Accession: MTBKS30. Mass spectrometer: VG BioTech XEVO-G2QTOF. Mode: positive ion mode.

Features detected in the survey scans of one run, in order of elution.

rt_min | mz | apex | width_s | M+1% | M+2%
1.04 | 275.993 | 4.7e2 | 3 | - | -
1.04 | 463.056 | 3.4e2 | 1 | - | -
1.04 | 144.103 | 4.7e2 | 1 | - | -
1.04 | 97.027 | 3.6e2 | 1 | - | -
1.04 | 278.976 | 3.2e2 | 1 | - | -
1.04 | 131.034 | 4.6e2 | 4 | - | -
1.04 | 495.009 | 6.2e2 | 1 | - | -
1.04 | 172.060 | 6.1e2 | 6 | - | -
1.04 | 383.088 | 3.8e2 | 0 | - | -
1.05 | 286.915 | 9.0e2 | 2 | - | -
1.08 | 263.017 | 6.3e2 | 3 | - | -
1.08 | 225.195 | 6.0e2 | 4 | - | -
1.08 | 101.023 | 3.7e2 | 4 | - | -
1.08 | 84.080 | 3.4e2 | 4 | - | -
1.08 | 254.967 | 3.2e2 | 2 | - | -
1.08 | 189.042 | 4.2e2 | 1 | - | -
1.08 | 241.929 | 4.2e2 | 3 | - | -
1.08 | 206.956 | 3.5e2 | 3 | - | -
1.08 | 189.034 | 3.8e2 | 1 | - | -
1.08 | 85.029 | 3.1e2 | 0 | - | -
1.08 | 229.974 | 6.3e2 | 5 | - | -
1.09 | 177.955 | 4.9e2 | 7 | - | -
1.09 | 160.060 | 3.5e2 | 4 | - | -
1.09 | 285.908 | 7.4e2 | 1 | - | -
1.09 | 241.923 | 3.7e2 | 2 | - | -
1.09 | 381.075 | 4.0e2 | 2 | - | -
1.09 | 206.959 | 3.7e2 | 1 | - | -
1.09 | 233.944 | 3.3e2 | 4 | - | -
1.10 | 113.101 | 4.4e2 | 2 | - | -
1.10 | 310.094 | 3.4e2 | 1 | - | -
1.10 | 259.960 | 3.1e2 | 1 | - | -
1.10 | 293.013 | 3.1e2 | 1 | - | -
1.10 | 231.969 | 6.7e2 | 1 | - | -
1.10 | 189.039 | 6.0e2 | 4 | - | -
1.10 | 230.994 | 4.2e2 | 1 | - | -
1.10 | 285.913 | 7.4e2 | 1 | - | -
1.10 | 143.030 | 3.1e2 | 0 | - | -
1.11 | 89.023 | 7.8e2 | 2 | - | -
1.11 | 323.972 | 4.4e2 | 1 | - | -
1.11 | 275.977 | 4.3e2 | 1 | - | -
1.11 | 225.196 | 6.0e2 | 2 | - | -
1.11 | 231.965 | 6.2e2 | 5 | - | -
1.11 | 278.974 | 6.1e2 | 4 | - | -
1.11 | 291.016 | 5.6e2 | 4 | - | -
1.11 | 241.926 | 4.8e2 | 2 | - | -
1.11 | 263.020 | 3.9e2 | 1 | - | -
1.11 | 101.024 | 3.2e2 | 2 | - | -
1.12 | 335.975 | 8.2e2 | 1 | - | -
1.12 | 405.006 | 3.7e2 | 5 | - | -
1.12 | 233.945 | 4.1e2 | 1 | - | -
1.12 | 159.945 | 4.7e2 | 3 | - | -
1.13 | 229.974 | 5.7e2 | 3 | - | -
1.13 | 131.032 | 4.3e2 | 1 | - | -
1.13 | 189.956 | 3.5e2 | 3 | - | -
1.13 | 113.099 | 3.2e2 | 1 | - | -
1.14 | 131.034 | 3.9e2 | 1 | - | -
1.14 | 291.013 | 3.6e2 | 1 | - | -
1.14 | 128.950 | 5.4e2 | 2 | - | -
1.14 | 309.094 | 7.2e2 | 7 | - | -
1.14 | 405.014 | 4.0e2 | 1 | - | -
1.14 | 101.023 | 4.3e2 | 1 | - | -
1.14 | 286.925 | 4.0e2 | 1 | - | -
1.15 | 177.037 | 5.0e2 | 2 | - | -
1.15 | 380.972 | 4.3e2 | 1 | - | -
1.15 | 225.197 | 3.8e2 | 2 | - | -
1.15 | 150.058 | 4.2e2 | 3 | - | -
1.15 | 133.033 | 3.2e2 | 1 | - | -
1.15 | 179.049 | 6.9e2 | 2 | - | -
1.15 | 113.963 | 5.5e2 | 4 | - | -
1.15 | 263.958 | 4.0e2 | 1 | - | -
1.15 | 379.962 | 8.0e2 | 1 | - | -
1.16 | 343.916 | 5.3e2 | 1 | - | -
1.16 | 277.937 | 6.2e2 | 1 | - | -
1.16 | 130.966 | 5.5e2 | 4 | - | -
1.16 | 380.978 | 3.7e2 | 2 | - | -
1.16 | 177.039 | 5.7e2 | 2 | - | -
1.16 | 141.017 | 5.5e2 | 2 | - | -
1.16 | 206.955 | 3.1e2 | 2 | - | -
1.17 | 379.966 | 9.0e2 | 3 | - | -
1.17 | 198.147 | 4.4e2 | 1 | - | -
1.17 | 95.013 | 3.9e2 | 1 | - | -
1.17 | 150.055 | 3.3e2 | 1 | - | -
1.17 | 309.090 | 4.4e2 | 1 | - | -
1.17 | 335.934 | 3.3e2 | 1 | - | -
1.18 | 158.961 | 7.7e2 | 6 | - | -
1.18 | 380.974 | 4.7e2 | 1 | - | -
1.18 | 405.002 | 3.2e2 | 2 | - | -
1.18 | 344.922 | 5.2e2 | 3 | - | -
1.18 | 287.978 | 3.2e2 | 1 | - | -
1.18 | 131.033 | 4.8e2 | 3 | - | -
1.19 | 379.969 | 8.3e2 | 2 | 34 | -
1.19 | 202.952 | 5.9e2 | 4 | - | -
1.19 | 343.918 | 4.1e2 | 1 | - | -
1.19 | 246.951 | 3.2e2 | 1 | - | -
1.20 | 394.983 | 7.9e2 | 1 | - | -
1.20 | 179.046 | 5.8e2 | 2 | - | -
1.20 | 379.964 | 4.8e2 | 1 | - | -
1.20 | 245.943 | 3.9e2 | 1 | - | -
1.20 | 291.957 | 5.2e2 | 1 | - | -
1.20 | 179.048 | 5.3e2 | 2 | - | -
1.21 | 309.097 | 4.0e2 | 1 | - | -
1.21 | 128.069 | 3.2e2 | 1 | - | -
1.21 | 291.943 | 4.6e2 | 1 | - | -
1.21 | 205.952 | 3.9e2 | 1 | - | -
1.21 | 172.098 | 3.8e2 | 2 | - | -
1.21 | 246.955 | 3.6e2 | 1 | - | -
1.21 | 72.081 | 3.4e2 | 3 | - | -
1.21 | 394.987 | 6.2e2 | 1 | 32 | -
1.21 | 193.035 | 3.1e2 | 3 | - | -
1.22 | 174.075 | 6.8e2 | 3 | - | -
1.22 | 391.986 | 5.4e2 | 0 | - | -
1.22 | 343.924 | 3.2e2 | 1 | - | -
1.22 | 128.107 | 3.9e2 | 1 | - | -
1.22 | 299.931 | 4.8e2 | 5 | - | -
1.22 | 264.964 | 3.2e2 | 1 | - | -
1.23 | 187.941 | 4.2e2 | 4 | - | -
1.23 | 343.918 | 6.2e2 | 0 | - | -
1.23 | 202.954 | 5.6e2 | 1 | - | -
1.23 | 124.038 | 4.2e2 | 2 | - | -
1.23 | 256.078 | 3.1e2 | 1 | - | -
1.24 | 391.985 | 5.7e2 | 2 | - | -
1.24 | 344.922 | 4.3e2 | 1 | - | -
1.24 | 124.040 | 3.9e2 | 2 | - | -
1.24 | 256.084 | 3.6e2 | 0 | - | -
1.24 | 68.997 | 3.5e2 | 3 | - | -
1.24 | 343.914 | 4.8e2 | 2 | - | -
1.24 | 128.950 | 4.0e2 | 3 | - | -
1.25 | 391.993 | 3.5e2 | 2 | - | -
1.25 | 335.974 | 6.1e2 | 1 | - | -
1.25 | 130.122 | 5.5e2 | 3 | - | -
1.25 | 193.033 | 5.0e2 | 2 | - | -
1.25 | 215.012 | 4.3e2 | 1 | - | -
1.25 | 173.962 | 3.5e2 | 3 | - | -
1.25 | 435.973 | 3.8e2 | 2 | - | -
1.25 | 130.049 | 3.8e2 | 2 | - | -
1.26 | 439.980 | 5.5e2 | 2 | - | -
1.26 | 189.039 | 3.2e2 | 1 | - | -
1.26 | 682.910 | 3.1e2 | 2 | 42 | -
1.26 | 409.015 | 3.1e2 | 1 | - | -
1.27 | 347.978 | 3.1e2 | 2 | - | -
1.27 | 264.966 | 3.3e2 | 1 | - | -
1.27 | 158.960 | 6.4e2 | 3 | - | -
1.28 | 335.975 | 5.7e2 | 4 | - | -
1.28 | 187.943 | 3.6e2 | 1 | - | -
1.29 | 215.017 | 4.4e2 | 2 | - | -
1.29 | 440.989 | 3.2e2 | 2 | - | -
1.29 | 391.986 | 4.4e2 | 2 | - | -
1.29 | 172.060 | 3.7e2 | 3 | - | -
1.29 | 264.962 | 3.2e2 | 2 | - | -
1.30 | 70.065 | 5.5e2 | 3 | - | -
1.30 | 335.979 | 5.2e2 | 1 | - | -
1.30 | 439.979 | 3.6e2 | 2 | - | -
1.30 | 129.109 | 5.2e2 | 1 | - | -
1.31 | 128.950 | 3.3e2 | 3 | - | -
1.31 | 172.057 | 4.3e2 | 1 | - | -
1.31 | 347.978 | 3.9e2 | 1 | - | -
1.31 | 244.155 | 3.8e2 | 0 | - | -
1.31 | 215.014 | 4.0e2 | 1 | - | -
1.31 | 409.020 | 3.1e2 | 2 | - | -
1.32 | 148.060 | 4.2e2 | 3 | - | -
1.32 | 435.976 | 3.7e2 | 1 | - | -
1.32 | 128.952 | 3.5e2 | 1 | - | -
1.32 | 299.931 | 3.4e2 | 2 | - | -
1.33 | 142.121 | 8.0e2 | 1 | - | -
1.33 | 172.096 | 3.2e2 | 2 | - | -
1.33 | 335.982 | 4.3e2 | 2 | - | -
1.33 | 130.021 | 8.9e2 | 4 | - | -
1.34 | 439.987 | 3.8e2 | 1 | - | -
1.34 | 391.994 | 3.7e2 | 2 | - | -
1.34 | 142.122 | 6.2e2 | 4 | - | -
1.34 | 158.017 | 3.3e2 | 2 | - | -
1.34 | 347.977 | 3.3e2 | 2 | - | -
1.34 | 407.029 | 3.7e2 | 4 | - | -
1.35 | 202.956 | 4.6e2 | 1 | - | -
1.35 | 299.935 | 3.6e2 | 1 | - | -
1.36 | 347.973 | 3.3e2 | 1 | - | -
1.36 | 287.979 | 4.0e2 | 5 | - | -
1.36 | 409.021 | 3.6e2 | 1 | - | -
1.36 | 187.940 | 3.9e2 | 3 | - | -
1.36 | 242.983 | 3.3e2 | 2 | - | -
1.36 | 198.152 | 3.1e2 | 1 | - | -
1.36 | 215.018 | 3.9e2 | 1 | - | -
1.37 | 391.977 | 4.3e2 | 1 | - | -
1.37 | 407.032 | 3.4e2 | 1 | - | -
1.37 | 391.985 | 4.7e2 | 4 | - | -
1.38 | 198.146 | 3.2e2 | 2 | - | -
1.38 | 439.982 | 4.3e2 | 1 | - | -
1.38 | 391.990 | 5.0e2 | 1 | 34 | -
1.39 | 180.052 | 3.6e2 | 1 | - | -
1.39 | 128.952 | 3.4e2 | 1 | - | -
1.39 | 158.960 | 5.9e2 | 5 | - | -
1.40 | 407.027 | 3.9e2 | 2 | - | -
1.40 | 287.979 | 3.3e2 | 1 | - | -
1.40 | 245.948 | 3.2e2 | 1 | - | -
1.40 | 291.954 | 7.1e2 | 1 | 33 | -
1.40 | 407.031 | 4.2e2 | 1 | - | -
1.40 | 440.978 | 3.9e2 | 2 | - | -
1.40 | 251.070 | 3.4e2 | 2 | - | -
1.40 | 158.014 | 3.1e2 | 3 | - | -
1.41 | 180.052 | 3.1e2 | 2 | - | -
1.41 | 148.060 | 4.4e2 | 5 | - | -
1.41 | 212.008 | 3.3e2 | 2 | - | -
1.42 | 492.901 | 3.9e2 | 1 | - | -
1.42 | 409.023 | 3.9e2 | 2 | - | -
1.42 | 202.952 | 4.4e2 | 1 | - | -
1.43 | 264.963 | 4.2e2 | 1 | - | -
1.43 | 291.949 | 7.9e2 | 1 | - | -
1.43 | 347.979 | 4.1e2 | 2 | - | -
1.43 | 435.976 | 4.5e2 | 2 | - | -
1.44 | 172.096 | 6.4e2 | 6 | - | -
1.44 | 98.984 | 5.1e2 | 1 | - | -
1.44 | 395.984 | 4.7e2 | 2 | - | -
1.44 | 409.020 | 4.7e2 | 2 | - | -
1.44 | 440.984 | 4.2e2 | 3 | - | -
1.44 | 187.940 | 4.0e2 | 1 | - | -
1.44 | 347.975 | 4.3e2 | 0 | - | -
1.44 | 202.959 | 3.1e2 | 1 | - | -
1.45 | 407.026 | 4.7e2 | 1 | - | -
1.46 | 391.986 | 8.8e2 | 3 | - | -
1.46 | 287.975 | 4.1e2 | 1 | - | -
1.46 | 198.149 | 8.7e2 | 4 | - | -
1.46 | 187.986 | 3.4e2 | 2 | - | -
1.46 | 158.012 | 3.5e2 | 1 | - | -
1.46 | 492.899 | 3.1e2 | 0 | - | -
1.47 | 113.963 | 3.2e2 | 1 | - | -
1.47 | 131.023 | 3.8e2 | 1 | - | -
1.47 | 215.016 | 8.6e2 | 4 | - | -
1.47 | 682.912 | 5.3e2 | 4 | - | -
1.47 | 143.956 | 3.1e2 | 1 | - | -
1.48 | 440.989 | 4.6e2 | 1 | - | -
1.48 | 172.010 | 3.6e2 | 2 | - | -
1.48 | 440.971 | 3.2e2 | 2 | - | -
1.48 | 439.982 | 8.2e2 | 2 | - | -
1.48 | 409.019 | 6.7e2 | 3 | - | -
1.48 | 193.040 | 4.6e2 | 1 | - | -
1.48 | 242.978 | 4.1e2 | 0 | - | -
1.48 | 407.031 | 9.0e2 | 2 | - | -
1.49 | 242.981 | 3.6e2 | 2 | - | -
1.49 | 435.978 | 5.7e2 | 1 | 43 | -
1.49 | 682.919 | 4.3e2 | 2 | - | -
1.49 | 682.901 | 4.0e2 | 1 | - | -
1.50 | 440.982 | 6.9e2 | 3 | - | -
1.50 | 158.016 | 6.5e2 | 5 | - | -
1.50 | 347.979 | 5.9e2 | 6 | - | -
1.50 | 683.919 | 3.2e2 | 4 | - | -
1.50 | 287.982 | 3.7e2 | 1 | - | -
1.50 | 439.975 | 7.0e2 | 2 | - | -
1.50 | 391.993 | 7.5e2 | 1 | - | -
1.50 | 212.008 | 5.3e2 | 4 | - | -
1.50 | 439.989 | 4.9e2 | 1 | - | -
1.51 | 435.975 | 6.9e2 | 3 | - | -
1.51 | 143.951 | 3.4e2 | 1 | - | -
1.51 | 198.146 | 3.7e2 | 1 | - | -
1.51 | 391.986 | 7.7e2 | 2 | 14 | -
1.51 | 407.030 | 7.2e2 | 3 | - | -
1.51 | 202.954 | 4.4e2 | 3 | - | -
1.51 | 187.986 | 3.5e2 | 1 | - | -
1.51 | 68.996 | 6.4e2 | 1 | - | -
1.52 | 435.984 | 4.7e2 | 1 | - | -
1.52 | 176.027 | 3.9e2 | 1 | - | -
1.52 | 193.036 | 8.6e2 | 1 | - | -
1.52 | 409.022 | 7.4e2 | 3 | - | -
1.52 | 395.992 | 3.6e2 | 1 | - | -
1.52 | 682.908 | 5.7e2 | 1 | - | -
1.53 | 439.984 | 7.8e2 | 1 | - | -
1.53 | 210.060 | 4.3e2 | 1 | - | -
1.53 | 682.917 | 4.2e2 | 1 | - | -
1.53 | 287.981 | 3.4e2 | 2 | - | -
1.53 | 176.026 | 3.4e2 | 1 | - | -
1.53 | 148.031 | 4.2e2 | 4 | - | -
1.54 | 335.941 | 8.7e2 | 1 | 11 | -
1.54 | 391.984 | 7.5e2 | 1 | - | -
1.54 | 395.988 | 3.3e2 | 1 | - | -
1.54 | 179.050 | 3.5e2 | 1 | - | -
1.54 | 309.092 | 3.9e2 | 1 | - | -
1.55 | 68.997 | 5.2e2 | 1 | - | -
1.55 | 142.123 | 3.1e2 | 2 | - | -
1.55 | 439.982 | 4.1e2 | 1 | - | -
1.55 | 148.060 | 6.6e2 | 7 | 16 | -
1.55 | 440.980 | 5.1e2 | 1 | - | -
1.56 | 187.940 | 3.7e2 | 2 | - | -
1.56 | 439.988 | 3.7e2 | 3 | - | -
1.56 | 287.984 | 4.1e2 | 1 | - | -
1.56 | 172.060 | 6.0e2 | 4 | - | -
1.56 | 172.096 | 3.8e2 | 2 | - | -
1.57 | 142.122 | 3.7e2 | 5 | - | -
1.57 | 391.986 | 4.2e2 | 2 | - | -
1.57 | 440.985 | 4.1e2 | 2 | - | -
1.57 | 182.081 | 7.0e2 | 4 | - | -
1.59 | 140.003 | 5.1e2 | 2 | - | -
1.59 | 198.149 | 3.8e2 | 2 | - | -
1.60 | 172.062 | 4.6e2 | 2 | - | -
1.61 | 287.979 | 4.4e2 | 3 | - | -
1.61 | 160.105 | 3.3e2 | 1 | - | -
1.61 | 143.955 | 3.2e2 | 1 | - | -
1.62 | 287.984 | 3.4e2 | 1 | - | -
1.63 | 142.120 | 3.9e2 | 1 | - | -
1.63 | 198.147 | 3.7e2 | 1 | - | -
1.63 | 98.984 | 4.0e2 | 1 | - | -
1.64 | 198.149 | 5.5e2 | 3 | - | -
1.64 | 335.943 | 7.8e2 | 2 | 30 | -
1.64 | 291.946 | 4.4e2 | 0 | - | -
1.64 | 291.953 | 6.1e2 | 1 | - | -
1.65 | 437.981 | 5.5e2 | 1 | - | -
1.65 | 308.094 | 7.6e2 | 1 | - | -
1.67 | 308.090 | 8.8e2 | 4 | - | -
1.67 | 291.958 | 3.5e2 | 1 | - | -
1.67 | 198.153 | 3.1e2 | 1 | - | -
1.68 | 291.950 | 5.6e2 | 1 | - | -
1.68 | 148.061 | 6.2e2 | 3 | - | -
1.69 | 130.966 | 5.0e2 | 4 | - | -
1.69 | 335.947 | 4.2e2 | 3 | - | -
1.69 | 142.123 | 3.2e2 | 1 | - | -
1.70 | 128.950 | 5.8e2 | 1 | - | -
1.70 | 393.977 | 4.5e2 | 1 | - | -
1.70 | 175.020 | 3.4e2 | 1 | - | -
1.72 | 263.954 | 5.6e2 | 1 | - | -
1.72 | 202.951 | 5.3e2 | 6 | - | -
1.72 | 393.984 | 8.1e2 | 2 | - | -
1.72 | 335.946 | 6.2e2 | 1 | - | -
1.73 | 319.981 | 3.5e2 | 1 | - | -
1.73 | 121.066 | 3.8e2 | 1 | - | -
1.74 | 263.958 | 4.9e2 | 3 | - | -
1.74 | 291.948 | 3.1e2 | 1 | - | -
1.74 | 172.060 | 7.3e2 | 4 | - | -
1.74 | 148.060 | 7.1e2 | 6 | - | -
1.74 | 319.986 | 3.7e2 | 1 | - | -
1.75 | 251.641 | 3.3e2 | 2 | - | -
1.75 | 291.953 | 3.6e2 | 3 | - | -
1.76 | 393.980 | 4.8e2 | 1 | - | -
1.76 | 138.089 | 3.3e2 | 1 | - | -
1.76 | 96.960 | 3.1e2 | 1 | - | -
1.76 | 183.084 | 3.1e2 | 0 | - | -
1.76 | 112.093 | 4.0e2 | 3 | - | -
1.76 | 199.150 | 3.4e2 | 1 | - | -
1.77 | 393.987 | 4.8e2 | 2 | - | -
1.77 | 98.984 | 3.4e2 | 3 | - | -
1.77 | 113.963 | 3.8e2 | 2 | - | -
1.77 | 175.084 | 3.4e2 | 1 | - | -
1.77 | 202.955 | 3.5e2 | 1 | - | -
1.78 | 242.142 | 5.5e2 | 1 | - | -
1.79 | 136.075 | 8.0e2 | 2 | - | -
1.79 | 199.152 | 3.1e2 | 2 | - | -
1.79 | 241.148 | 3.1e2 | 1 | - | -
1.79 | 175.086 | 3.7e2 | 2 | - | -
1.79 | 308.087 | 7.6e2 | 1 | - | -
1.79 | 221.091 | 5.7e2 | 2 | 19 | -
1.80 | 319.982 | 4.9e2 | 1 | - | -
1.80 | 393.978 | 3.8e2 | 1 | - | -
1.81 | 147.026 | 3.6e2 | 1 | - | -
1.82 | 138.092 | 6.6e2 | 2 | - | -
1.82 | 307.087 | 3.8e2 | 1 | - | -
1.83 | 113.962 | 3.1e2 | 0 | - | -
1.83 | 138.091 | 7.9e2 | 3 | - | -
1.83 | 308.093 | 4.8e2 | 1 | - | -
1.83 | 241.154 | 3.7e2 | 3 | - | -
1.83 | 135.070 | 3.3e2 | 1 | - | -
1.84 | 268.106 | 4.6e2 | 1 | - | -
1.85 | 202.950 | 6.5e2 | 10 | 18 | -
1.85 | 291.952 | 4.8e2 | 2 | - | -
1.85 | 186.955 | 4.2e2 | 3 | - | -
1.85 | 263.959 | 3.2e2 | 2 | - | -
1.86 | 113.962 | 3.6e2 | 3 | - | -
1.86 | 133.108 | 5.8e2 | 1 | - | -
1.86 | 147.025 | 3.9e2 | 1 | - | -
1.87 | 308.089 | 5.7e2 | 1 | - | -
1.87 | 133.104 | 6.2e2 | 2 | - | -
1.87 | 268.101 | 5.1e2 | 1 | - | -
1.88 | 182.984 | 3.9e2 | 1 | - | -
1.88 | 268.104 | 4.2e2 | 1 | - | -
1.89 | 202.953 | 8.6e2 | 1 | - | -
1.89 | 201.168 | 3.7e2 | 1 | - | -
1.90 | 198.147 | 7.1e2 | 1 | - | -
1.90 | 147.027 | 5.1e2 | 2 | - | -
1.92 | 157.013 | 5.3e2 | 3 | - | -
1.92 | 152.057 | 5.0e2 | 2 | - | -
1.92 | 182.985 | 3.3e2 | 1 | - | -
1.92 | 202.954 | 5.1e2 | 1 | - | -
1.92 | 128.949 | 8.0e2 | 4 | - | -
1.92 | 335.939 | 3.2e2 | 1 | - | -
1.92 | 142.122 | 5.7e2 | 4 | - | -
1.92 | 152.053 | 5.2e2 | 1 | - | -
1.93 | 169.976 | 3.9e2 | 1 | - | -
1.93 | 111.007 | 3.5e2 | 5 | - | -
1.93 | 152.060 | 3.5e2 | 1 | - | -
1.93 | 186.954 | 5.0e2 | 0 | - | -
1.93 | 152.056 | 4.6e2 | 1 | - | -
1.93 | 203.184 | 7.4e2 | 4 | - | -
1.93 | 98.983 | 3.3e2 | 1 | - | -
1.94 | 308.088 | 4.3e2 | 3 | - | -
1.94 | 132.101 | 5.4e2 | 2 | - | -
1.94 | 201.162 | 4.4e2 | 1 | - | -
1.95 | 203.180 | 3.7e2 | 1 | - | -
1.95 | 142.119 | 4.7e2 | 1 | - | -
1.95 | 201.953 | 3.4e2 | 1 | - | -
1.95 | 476.112 | 3.1e2 | 1 | - | -
1.96 | 476.122 | 4.8e2 | 1 | - | -
1.97 | 229.158 | 5.3e2 | 1 | - | -
1.97 | 116.053 | 3.3e2 | 1 | - | -
1.98 | 325.141 | 7.9e2 | 1 | - | -
